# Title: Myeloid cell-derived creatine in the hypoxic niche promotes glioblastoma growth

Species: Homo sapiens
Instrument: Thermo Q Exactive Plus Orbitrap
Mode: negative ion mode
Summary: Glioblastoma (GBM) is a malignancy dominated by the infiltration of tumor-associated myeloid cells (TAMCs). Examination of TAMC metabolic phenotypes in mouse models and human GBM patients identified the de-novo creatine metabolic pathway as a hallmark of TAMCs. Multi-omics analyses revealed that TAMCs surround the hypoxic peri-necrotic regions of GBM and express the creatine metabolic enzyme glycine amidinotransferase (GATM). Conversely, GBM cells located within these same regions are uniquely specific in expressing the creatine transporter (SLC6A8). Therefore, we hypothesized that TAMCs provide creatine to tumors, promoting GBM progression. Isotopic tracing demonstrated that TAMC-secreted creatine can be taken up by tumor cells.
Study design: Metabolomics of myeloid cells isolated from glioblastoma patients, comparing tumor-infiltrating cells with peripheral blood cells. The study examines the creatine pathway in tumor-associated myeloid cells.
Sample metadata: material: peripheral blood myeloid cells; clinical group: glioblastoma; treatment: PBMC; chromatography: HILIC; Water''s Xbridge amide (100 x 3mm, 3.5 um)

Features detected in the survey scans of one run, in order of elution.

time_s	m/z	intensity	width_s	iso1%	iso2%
257	119.0306	2.4e5	53	-	-
257	191.0562	6.3e4	36	-	-
257	168.8363	2.9e4	54	-	-
257	257.1144	1.5e4	8	-	-
261	159.1027	1.2e5	54	-	-
261	119.1720	9.5e4	16	-	-
261	120.0566	2.8e4	75	-	-
261	193.0094	2.0e4	19	-	-
263	135.0452	2.0e5	45	11	-
263	156.9978	1.4e5	15	-	-
263	183.0663	4.9e4	21	-	-
263	450.2633	2.4e4	10	-	-
263	173.1183	1.9e4	19	-	-
265	119.0004	1.1e5	69	-	-
265	136.9993	4.0e4	10	-	-
265	240.1008	2.1e4	13	-	-
267	133.9918	2.5e5	19	-	-
267	108.9019	1.4e5	21	-	-
267	126.0560	3.8e4	52	-	-
267	169.9588	3.7e4	17	-	-
267	151.0513	2.9e4	23	-	-
267	198.9756	1.8e4	27	-	-
269	100.9608	4.6e4	14	-	-
269	99.0081	2.9e4	37	-	-
269	165.0670	2.8e4	27	-	-
269	131.9569	2.1e4	14	-	-
269	130.0590	1.8e4	31	-	-
271	98.0246	1.1e5	108	-	-
271	136.9912	6.9e4	113	-	-
271	149.0608	5.6e4	33	-	-
271	288.9090	4.1e4	56	-	-
271	418.0181	3.0e4	27	-	-
271	157.0441	2.8e4	46	-	-
271	253.2175	2.4e4	33	-	-
271	144.0456	2.3e4	29	-	-
271	127.0401	2.3e4	17	-	-
271	151.0400	2.1e4	19	-	-
271	196.9945	1.7e4	19	-	-
273	156.9978	1.4e5	27	-	-
273	119.0207	4.1e4	55	-	-
273	119.0502	3.5e4	27	-	-
273	103.0035	2.1e4	37	-	-
273	61.0308	1.2e4	21	-	-
275	71.0139	1.9e5	19	-	-
275	118.9183	4.3e4	17	-	-
275	236.9531	3.0e4	34	-	-
275	214.9497	2.7e4	23	-	-
275	194.9557	1.9e4	33	-	-
275	145.0699	1.7e4	15	-	-
277	118.8973	8.8e4	21	-	-
277	91.0301	5.9e4	23	-	-
277	89.9959	3.1e4	60	-	-
277	191.1080	2.5e4	17	-	-
277	113.0487	1.7e4	16	-	-
279	122.0247	1.4e5	17	-	-
279	119.1716	1.1e5	8	-	-
279	252.9787	3.9e4	43	-	-
279	266.0786	3.1e4	93	-	-
279	269.2486	2.9e4	91	-	-
279	181.0351	2.7e4	50	-	-
279	60.0661	2.0e4	21	-	-
281	143.0349	2.2e5	12	-	-
281	328.9592	2.4e4	29	-	-
281	94.0298	2.2e4	22	-	-
281	190.9705	2.1e4	48	-	-
281	335.0516	2.0e4	15	-	-
283	196.0252	5.4e4	47	-	-
283	119.0809	4.1e4	96	-	-
283	129.0922	2.5e4	41	-	-
283	184.8318	2.2e4	60	-	-
283	159.9393	2.1e4	13	-	-
283	281.1509	2.1e4	43	-	-
285	119.0309	2.0e5	39	-	-
285	241.0305	7.4e4	89	-	-
285	171.0663	6.8e4	25	-	-
285	194.9887	2.3e4	85	-	-
285	209.9892	1.7e4	25	-	-
285	93.0094	1.6e4	21	-	-
286	248.9733	4.6e4	41	-	-
288	352.9454	4.6e4	46	-	-
288	136.0404	2.4e4	47	-	-
288	196.9942	1.9e4	19	-	-
288	171.8314	1.4e4	23	-	-
290	85.0298	1.4e5	13	-	-
290	286.9120	9.8e4	89	-	-
290	311.1689	6.0e4	74	-	-
290	197.0931	4.1e4	13	-	-
290	91.0304	3.9e4	12	-	-
290	96.9219	2.2e4	13	-	-
290	266.0895	2.1e4	31	-	-
290	99.0084	2.0e4	27	-	-
290	120.0203	2.0e4	10	-	-
292	194.9058	3.4e4	60	-	-
292	119.0817	3.4e4	21	-	-
292	223.0823	2.3e4	43	-	-
292	119.9855	2.1e4	16	-	-
292	172.8306	1.8e4	25	-	-
292	130.0416	1.7e4	21	-	-
294	68.0142	9.9e4	101	-	-
294	230.9235	4.0e4	83	-	-
294	186.1137	3.8e4	121	-	-
294	191.1078	3.5e4	74	-	-
294	391.9781	3.0e4	114	-	-
294	236.9527	2.4e4	25	-	-
296	213.0154	7.6e4	54	-	-
296	243.0275	3.2e4	89	-	-
296	85.9999	2.0e4	35	-	-
298	119.0200	4.3e4	33	-	-
298	325.1846	3.8e4	87	-	-
298	200.0231	2.3e4	10	-	-
298	117.9287	1.9e4	21	-	-
300	250.9816	8.7e4	50	-	-
300	60.0199	6.7e4	37	-	-
300	72.9932	3.7e4	41	-	-
300	140.0354	2.7e4	17	-	-
300	277.0071	2.2e4	54	-	-
300	315.2545	2.2e4	37	-	-
300	278.0007	2.2e4	25	-	-
300	74.0330	2.2e4	105	-	-
300	181.0719	1.8e4	19	-	-
300	92.0333	1.6e4	10	-	-
302	119.0307	2.1e5	25	-	-
302	119.1717	1.0e5	21	-	-
302	112.8960	2.7e4	43	-	-
302	320.9974	1.8e4	15	-	-
302	256.9664	1.8e4	23	-	-
302	253.2175	1.8e4	25	-	-
304	156.9976	1.3e5	19	-	-
304	285.1263	3.0e4	31	-	-
304	136.9993	2.1e4	39	-	-
304	339.2002	2.0e4	10	-	-
304	144.0455	1.9e4	14	-	-
304	93.3478	1.7e4	68	-	-
306	417.0257	7.1e4	87	-	-
306	159.0857	2.0e4	12	-	-
308	122.0328	8.2e4	21	-	-
308	92.0255	6.9e4	52	-	-
308	101.0606	4.2e4	35	-	-
308	297.1531	2.6e4	33	-	-
308	332.8595	2.5e4	16	-	-
308	343.2859	2.3e4	27	-	-
308	82.0413	2.0e4	21	-	-
310	254.9333	8.5e4	21	-	-
310	106.0410	6.4e4	54	-	-
310	145.0507	5.4e4	29	-	-
310	136.8775	4.6e4	17	-	-
310	163.8966	3.7e4	17	-	-
310	118.9889	3.6e4	50	-	-
310	138.8754	3.0e4	19	-	-
310	398.0321	3.0e4	110	-	-
310	216.7805	2.7e4	10	-	-
310	167.8368	2.1e4	48	-	-
312	252.8841	1.5e5	16	-	-
312	254.8821	1.3e5	19	-	-
312	216.9537	8.5e4	21	-	-
312	154.8493	4.2e4	17	-	-
312	122.0247	3.9e4	10	-	-
312	152.8514	3.3e4	19	-	-
312	330.8617	2.8e4	8	-	-
312	176.8959	2.7e4	21	-	-
312	176.8174	2.5e4	19	-	-
312	165.9332	2.1e4	12	-	-
312	286.9779	2.0e4	10	-	-
314	140.9193	2.3e5	17	-	-
314	119.0695	1.0e5	33	-	-
314	252.9353	9.6e4	23	-	-
314	218.9517	8.8e4	19	-	-
314	60.0198	6.4e4	14	-	-
314	176.9048	6.4e4	19	-	-
314	174.9068	5.1e4	19	-	-
314	157.0506	5.0e4	19	-	-
314	178.8940	4.0e4	15	-	-
314	296.9290	3.6e4	15	-	-
314	213.7841	3.6e4	14	-	-
314	165.8945	2.9e4	23	-	-
314	60.0295	2.5e4	138	-	-
314	151.0400	2.3e4	66	-	-
314	279.2332	1.9e4	19	-	-
314	151.0514	1.9e4	23	-	-
314	193.0093	1.8e4	40	-	-
316	142.9173	2.1e5	19	-	-
316	131.0714	1.5e5	29	-	-
316	294.9314	4.0e4	15	-	-
316	219.0068	2.9e4	39	-	-
316	118.0300	2.6e4	125	-	-
316	284.9800	2.0e4	14	-	-
317	580.3639	5.2e4	8	-	-
317	118.8993	4.0e4	50	-	-
317	135.8947	3.0e4	16	-	-
317	60.0660	2.0e4	25	-	-
317	141.0621	1.7e4	23	-	-
319	156.9978	1.3e5	33	-	-
319	154.0371	6.3e4	78	-	-
319	135.9710	4.6e4	60	-	-
319	84.0288	4.5e4	88	-	-
319	145.0871	3.7e4	91	-	-
319	118.0411	2.8e4	31	-	-
319	133.9918	2.7e4	43	-	-
319	157.0445	2.5e4	39	-	-
321	157.0870	1.1e5	44	-	-
321	578.3473	9.5e4	12	-	-
321	178.8152	3.3e4	19	-	-
321	96.9221	2.0e4	25	-	-
323	140.9863	5.5e4	31	-	-
323	170.8334	3.3e4	37	-	-
323	144.0301	2.5e4	15	-	-
323	181.0719	1.7e4	21	-	-
325	119.0306	2.2e5	29	-	-
325	119.0497	4.2e4	50	-	-
327	72.0092	4.2e4	93	-	-
327	123.9020	3.0e4	118	-	-
327	94.0298	2.5e4	37	-	-
329	119.0001	1.1e5	40	-	-
329	124.0517	2.8e4	75	-	-
329	242.1165	2.3e4	10	-	-
329	157.0617	1.8e4	21	-	-
329	100.0402	1.5e4	23	-	-
331	256.9663	3.0e4	17	-	-
331	232.9250	2.0e4	27	-	-
331	236.9530	1.9e4	15	-	-
333	130.0420	2.0e4	17	-	-
335	122.0247	5.2e4	25	-	-
335	143.0714	5.1e4	43	-	-
335	156.9381	2.9e4	211	-	-
335	190.9704	2.5e4	23	-	-
335	60.0047	2.2e4	31	-	-
335	61.0051	2.0e4	37	-	-
337	144.0455	3.3e4	66	-	-
337	138.9876	1.9e4	31	-	-
339	121.0414	2.9e4	186	-	-
339	85.9999	1.9e4	46	-	-
341	156.9840	5.4e4	118	-	-
341	239.0675	3.6e4	96	-	-
341	136.0404	2.3e4	39	-	-
342	119.0818	3.4e4	84	-	-
342	328.9010	2.5e4	23	-	-
342	277.0073	2.1e4	29	-	-
342	194.9556	2.0e4	27	-	-
342	165.0227	1.7e4	8	-	-
344	123.0564	3.6e4	25	-	-
344	173.0820	3.2e4	83	-	-
346	156.9978	1.4e5	10	-	-
346	127.0402	3.7e4	97	-	-
346	66.0097	3.0e4	23	-	-
346	268.9015	2.9e4	12	-	-
346	146.0823	2.4e4	15	-	-
348	241.2174	3.2e4	88	-	-
348	235.9535	2.1e4	17	-	-
350	113.0244	3.6e4	63	-	-
350	141.0110	3.6e4	33	-	-
350	89.9959	2.0e4	16	-	-
352	217.0116	3.4e4	29	-	-
352	118.0411	2.1e4	20	-	-
354	209.0456	1.2e5	19	-	-
354	118.8976	7.9e4	16	-	-
354	448.3074	4.4e4	29	-	-
354	192.0669	3.1e4	8	-	-
354	194.9060	2.8e4	14	-	-
356	418.0181	3.3e4	76	-	-
358	99.0085	1.5e5	8	-	-
358	60.0200	6.0e4	16	-	-
358	141.0212	4.5e4	35	-	-
358	126.0561	3.8e4	63	-	-
358	214.9496	2.9e4	53	-	-
358	119.0454	2.5e4	24	-	-
358	60.0046	2.5e4	157	-	-
360	236.0049	1.1e5	22	-	-
360	156.9842	7.0e4	44	-	-
360	110.0360	5.4e4	10	-	-
360	133.0507	4.7e4	22	-	-
360	320.9974	3.4e4	59	-	-
360	312.9266	2.9e4	95	-	-
360	99.0451	1.8e4	12	-	-
362	119.0306	2.6e5	49	-	-
362	119.0172	2.3e5	76	-	-
362	226.0125	2.0e5	20	-	-
362	228.0093	7.0e4	20	-	-
362	233.0303	6.6e4	36	-	-
362	297.2437	3.6e4	42	-	-
364	131.0714	1.5e5	18	-	-
364	129.0194	1.1e5	47	-	-
364	112.9880	5.8e4	24	-	-
364	190.0358	3.4e4	14	-	-
364	157.0441	2.7e4	55	-	-
366	254.0155	1.4e5	24	-	-
366	191.0198	9.1e4	24	-	-
366	111.0087	9.0e4	32	-	-
366	407.2809	7.6e4	14	-	-
366	180.0878	7.4e4	88	-	-
366	60.0199	7.3e4	12	-	-
366	156.9856	5.9e4	40	-	-
366	159.1028	4.8e4	24	-	-
366	258.0258	4.6e4	12	-	-
366	118.9895	3.9e4	59	-	-
366	119.0492	3.8e4	67	-	-
366	140.0354	3.0e4	63	-	-
368	119.0406	1.7e5	180	-	-
368	101.0243	1.2e5	37	-	-
368	467.3019	9.5e4	14	-	-
368	209.9893	8.0e4	24	-	-
368	276.0362	7.2e4	14	-	-
368	119.0202	6.2e4	18	-	-
368	221.0668	6.1e4	30	-	-
368	120.0349	4.2e4	136	-	-
368	138.0562	3.8e4	18	-	-
368	186.1136	3.6e4	92	-	-
368	223.0824	3.3e4	20	-	-
368	230.9233	2.2e4	16	-	-
368	155.0463	2.2e4	12	-	-
368	82.0413	1.7e4	18	-	-
370	161.0456	7.8e4	26	-	-
370	119.0429	4.0e4	82	-	-
370	245.0070	3.5e4	18	-	-
370	198.9757	3.3e4	49	-	-
370	125.0245	3.2e4	16	-	-
370	94.0298	1.5e4	18	-	-
372	156.9979	1.3e5	30	-	-
372	127.0513	5.3e4	45	-	-
372	119.0506	5.2e4	20	-	-
372	148.0616	5.2e4	57	-	-
372	184.0382	4.6e4	14	-	-
372	139.0513	3.5e4	103	-	-
372	111.9472	2.4e4	24	-	-
372	194.9556	2.4e4	22	-	-
372	140.8403	2.3e4	43	-	-
372	219.0073	2.1e4	41	-	-
374	131.0350	1.5e5	20	-	-
374	143.0213	6.5e4	61	-	-
374	136.8630	4.1e4	55	-	-
374	60.0661	2.5e4	47	-	-
374	159.0857	2.5e4	64	-	-
376	195.0875	6.0e4	34	-	-
376	227.2017	3.3e4	20	-	-
376	138.9876	3.2e4	18	-	-
376	325.1847	2.9e4	34	-	-
376	130.0590	2.2e4	14	-	-
376	242.1761	2.1e4	20	-	-
378	60.0199	7.8e4	24	-	-
378	314.9804	7.0e4	47	-	-
378	149.0608	4.0e4	30	-	-
378	141.0625	2.6e4	38	-	-
378	112.8960	2.5e4	18	-	-
380	119.0009	1.1e5	55	-	-
380	146.0823	3.6e4	47	-	-
380	123.0563	2.5e4	30	-	-
382	132.8679	1.1e5	74	-	-
382	172.9580	1.0e5	49	-	-
382	62.0213	7.5e4	109	-	-
382	336.9715	3.9e4	41	-	-
382	120.0165	2.7e4	28	-	-
382	196.9843	2.3e4	32	-	-
382	60.0048	1.6e4	24	-	-
384	238.9940	1.5e5	53	-	-
384	127.0013	1.5e5	129	-	-
384	299.0064	6.9e4	30	-	-
384	135.0314	6.9e4	10	-	-
384	141.0227	5.2e4	22	-	-
384	99.0062	4.9e4	26	-	-
384	196.9943	3.2e4	59	-	-
384	151.0149	3.2e4	18	-	-
384	269.2123	2.7e4	39	-	-
384	279.2333	2.3e4	16	-	-
384	156.9391	2.2e4	16	-	-
384	125.0434	1.9e4	30	-	-
386	156.9979	1.3e5	10	-	-
386	142.9987	1.2e5	20	-	-
386	141.0203	1.2e5	12	-	-
386	119.0701	1.1e5	55	-	-
386	232.9791	7.0e4	57	-	-
386	118.9887	4.0e4	88	-	-
386	103.0036	3.5e4	69	-	-
386	120.0567	2.2e4	18	-	-
386	230.9235	2.1e4	12	-	-
386	396.9839	2.0e4	8	-	-
386	328.9006	1.9e4	16	-	-
388	141.0227	5.3e4	12	-	-
388	165.0670	1.9e4	14	-	-
390	119.0309	2.5e5	38	-	-
390	119.0313	2.1e5	16	-	-
390	117.0558	1.5e5	18	-	-
390	115.0594	7.0e4	55	-	-
390	174.9926	4.6e4	47	-	-
390	140.9720	2.7e4	92	-	-
390	267.0908	2.4e4	26	-	-
392	223.0201	1.2e5	74	-	-
392	94.9806	8.3e4	28	-	-
392	141.0113	6.0e4	44	-	-
392	203.0232	4.2e4	12	-	-
392	220.9961	4.1e4	55	-	-
392	181.0719	2.6e4	28	-	-
394	201.0256	2.1e5	71	-	-
394	218.0065	9.5e4	71	-	-
394	134.8652	6.6e4	67	-	-
394	113.0267	4.6e4	41	-	-
394	141.0617	2.7e4	63	-	-
396	175.0013	2.4e5	12	-	-
396	119.1719	1.3e5	12	-	-
396	132.9002	1.1e5	8	-	-
396	148.0439	4.2e4	61	-	-
396	174.0039	3.9e4	20	-	-
